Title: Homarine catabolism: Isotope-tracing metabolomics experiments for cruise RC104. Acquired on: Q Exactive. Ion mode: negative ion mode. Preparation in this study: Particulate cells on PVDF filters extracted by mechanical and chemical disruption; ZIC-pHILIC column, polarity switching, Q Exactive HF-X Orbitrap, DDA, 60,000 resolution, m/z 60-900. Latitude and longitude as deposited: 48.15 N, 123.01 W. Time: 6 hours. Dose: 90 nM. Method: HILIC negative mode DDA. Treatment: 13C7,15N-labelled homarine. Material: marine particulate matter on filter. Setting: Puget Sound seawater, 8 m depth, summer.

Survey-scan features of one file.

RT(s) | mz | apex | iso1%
682 | 165.0397 | 3.3e4 | -
682 | 154.9464 | 1.9e4 | -
682 | 338.8961 | 1.5e4 | -
682 | 176.8166 | 1.3e4 | -
683 | 222.9145 | 4.4e4 | -
683 | 242.0515 | 4.3e4 | -
683 | 143.0340 | 2.1e4 | -
683 | 195.0503 | 1.5e4 | -
683 | 212.2372 | 1.4e4 | -
686 | 318.0959 | 8.4e4 | -
686 | 101.0232 | 5.3e4 | -
686 | 197.0216 | 2.0e4 | -
687 | 121.0284 | 5.1e4 | -
687 | 71.0126 | 4.6e4 | -
687 | 94.9630 | 3.4e4 | -
687 | 157.0610 | 2.2e4 | -
687 | 199.1698 | 1.9e4 | -
687 | 194.9052 | 1.9e4 | -
687 | 118.0035 | 1.8e4 | -
687 | 239.1399 | 1.5e4 | -
688 | 61.0008 | 9.3e4 | -
688 | 95.9749 | 8.3e4 | -
688 | 171.0056 | 7.7e4 | -
688 | 61.9981 | 2.6e4 | -
688 | 125.0038 | 1.2e4 | -
690 | 113.0232 | 3.8e4 | -
690 | 208.9342 | 3.5e4 | -
690 | 178.8147 | 1.8e4 | -
690 | 232.9243 | 1.6e4 | -
690 | 212.1242 | 1.4e4 | -
691 | 154.9464 | 8.0e4 | -
691 | 235.9534 | 7.5e4 | -
691 | 256.0955 | 3.0e4 | -
691 | 173.9567 | 2.7e4 | -
691 | 163.9865 | 2.6e4 | -
691 | 125.8980 | 2.5e4 | -
691 | 61.9902 | 1.9e4 | -
691 | 210.9313 | 1.8e4 | -
691 | 152.9703 | 1.7e4 | -
691 | 174.9541 | 1.5e4 | -
691 | 116.8987 | 1.4e4 | -
692 | 134.9595 | 5.2e4 | -
692 | 133.9841 | 4.9e4 | -
692 | 150.9372 | 4.2e4 | -
692 | 313.9312 | 1.5e4 | -
694 | 96.9836 | 3.8e4 | -
694 | 61.0360 | 3.3e4 | -
694 | 79.9561 | 2.3e4 | -
694 | 212.0254 | 1.6e4 | -
694 | 77.9683 | 1.3e4 | -
695 | 141.0004 | 6.5e4 | -
695 | 212.8732 | 3.5e4 | -
695 | 211.2807 | 3.1e4 | -
695 | 103.9190 | 2.8e4 | -
695 | 94.9734 | 2.3e4 | -
695 | 255.9659 | 1.5e4 | -
696 | 120.0555 | 7.1e4 | -
696 | 148.0507 | 6.5e4 | -
696 | 118.0399 | 4.8e4 | -
696 | 68.0129 | 4.5e4 | -
696 | 136.8621 | 4.0e4 | -
696 | 168.9481 | 1.5e4 | -
696 | 108.0555 | 1.5e4 | -
696 | 140.0455 | 1.4e4 | -
696 | 78.9656 | 1.3e4 | -
696 | 166.0614 | 1.3e4 | -
697 | 145.0510 | 1.0e5 | -
697 | 92.0241 | 7.8e4 | -
697 | 136.0506 | 7.2e4 | -
697 | 82.0286 | 6.9e4 | -
697 | 122.0349 | 6.8e4 | -
697 | 130.0400 | 6.2e4 | -
697 | 107.0239 | 4.5e4 | -
697 | 157.0511 | 4.4e4 | -
697 | 124.0505 | 3.6e4 | -
697 | 147.0666 | 3.6e4 | -
697 | 159.0668 | 3.6e4 | -
697 | 162.0664 | 3.4e4 | -
697 | 138.0663 | 3.3e4 | -
697 | 111.0188 | 3.2e4 | -
697 | 98.9478 | 3.1e4 | -
697 | 108.0191 | 2.9e4 | -
697 | 90.0085 | 2.8e4 | -
697 | 149.0459 | 2.6e4 | -
697 | 66.0085 | 2.5e4 | -
697 | 125.0345 | 2.4e4 | -
697 | 116.0242 | 2.1e4 | -
697 | 189.0775 | 1.9e4 | -
697 | 172.0619 | 1.9e4 | -
697 | 96.0555 | 1.9e4 | -
697 | 160.0507 | 1.9e4 | -
697 | 65.9973 | 1.9e4 | -
697 | 164.0457 | 1.8e4 | -
697 | 110.0429 | 1.7e4 | -
697 | 117.0194 | 1.5e4 | -
697 | 105.9347 | 1.4e4 | -
699 | 191.0554 | 3.2e4 | -
699 | 105.9882 | 1.6e4 | -
699 | 99.0075 | 1.3e4 | -
700 | 65.0133 | 5.3e4 | -
700 | 110.0348 | 4.1e4 | -
700 | 93.0082 | 3.3e4 | -
700 | 125.8992 | 2.8e4 | -
700 | 144.0557 | 2.2e4 | -
700 | 146.0714 | 1.9e4 | -
700 | 132.9932 | 1.9e4 | -
700 | 133.0397 | 1.5e4 | -
700 | 110.0235 | 1.4e4 | -
700 | 120.0192 | 1.4e4 | -
700 | 216.0886 | 1.4e4 | -
700 | 112.0392 | 1.2e4 | -
700 | 94.0034 | 1.2e4 | -
702 | 105.0446 | 6.9e4 | -
702 | 134.0349 | 6.7e4 | -
702 | 120.0556 | 5.8e4 | -
702 | 131.0352 | 5.6e4 | -
702 | 163.0618 | 4.4e4 | -
702 | 175.0618 | 3.5e4 | -
702 | 146.0351 | 1.8e4 | -
702 | 139.0503 | 1.4e4 | -
703 | 212.0256 | 1.7e4 | -
704 | 166.0535 | 6.8e4 | -
704 | 214.9333 | 5.1e4 | -
704 | 150.9585 | 3.7e4 | -
704 | 94.9918 | 3.3e4 | -
706 | 118.0498 | 3.0e4 | -
706 | 267.0722 | 2.3e4 | -
706 | 287.1249 | 1.9e4 | -
706 | 241.0116 | 1.8e4 | -
706 | 275.8910 | 1.5e4 | -
707 | 212.0941 | 9.1e4 | 13
707 | 127.0502 | 3.1e4 | -
707 | 114.9006 | 2.7e4 | -
708 | 75.9933 | 9.1e4 | -
708 | 331.1147 | 9.0e4 | -
708 | 211.2809 | 3.5e4 | -
708 | 102.0548 | 3.5e4 | -
708 | 146.0581 | 1.4e4 | -
710 | 201.0189 | 3.1e4 | -
710 | 167.0429 | 2.8e4 | -
710 | 168.0144 | 1.6e4 | -
710 | 225.0340 | 1.6e4 | -
711 | 259.0099 | 1.7e4 | -
711 | 211.7868 | 1.4e4 | -
712 | 114.9851 | 1.3e4 | -
712 | 299.0024 | 1.3e4 | -
714 | 173.0447 | 3.2e4 | -
714 | 208.9494 | 2.9e4 | -
714 | 185.0411 | 2.9e4 | -
716 | 61.0169 | 4.4e4 | -
716 | 131.0452 | 2.9e4 | -
716 | 244.9034 | 1.4e4 | -
716 | 151.0747 | 1.3e4 | -
718 | 90.9323 | 2.9e4 | -
718 | 212.2371 | 1.3e4 | -
719 | 131.0352 | 6.0e4 | -
719 | 133.0509 | 4.7e4 | -
719 | 171.0668 | 4.0e4 | -
719 | 94.9918 | 3.8e4 | -
719 | 261.8910 | 1.8e4 | -
719 | 61.0258 | 1.7e4 | -
720 | 191.9750 | 2.0e4 | -
720 | 286.8884 | 1.9e4 | -
720 | 61.1152 | 1.7e4 | -
720 | 87.0187 | 1.3e4 | -
720 | 162.9592 | 1.2e4 | -
721 | 96.9761 | 5.6e4 | -
721 | 180.9574 | 5.5e4 | -
721 | 346.0559 | 2.2e4 | -
721 | 202.0729 | 1.6e4 | -
721 | 250.8938 | 1.4e4 | -
721 | 233.9061 | 1.4e4 | -
723 | 106.9425 | 3.6e4 | -
723 | 238.9484 | 2.9e4 | -
723 | 212.1240 | 1.7e4 | -
723 | 306.8999 | 1.3e4 | -
724 | 341.1089 | 7.2e4 | 16
724 | 131.0451 | 5.3e4 | -
724 | 272.9243 | 4.7e4 | 30
724 | 253.9024 | 3.2e4 | -
724 | 241.8950 | 2.9e4 | -
724 | 61.0361 | 2.5e4 | -
724 | 174.9736 | 1.7e4 | -
726 | 61.0005 | 1.1e5 | -
726 | 222.9144 | 6.1e4 | -
726 | 101.0596 | 4.3e4 | -
726 | 212.0259 | 1.9e4 | -
726 | 173.9768 | 1.8e4 | -
726 | 245.9136 | 1.8e4 | -
726 | 294.8770 | 1.8e4 | -
726 | 265.9101 | 1.6e4 | -
726 | 221.1541 | 1.5e4 | -
726 | 282.8978 | 1.3e4 | -
727 | 99.9245 | 2.1e4 | -
727 | 220.9161 | 1.9e4 | -
727 | 246.9296 | 1.9e4 | -
727 | 203.9284 | 1.7e4 | -
727 | 322.8622 | 1.5e4 | -
727 | 374.8361 | 1.3e4 | -
728 | 188.9537 | 7.7e4 | -
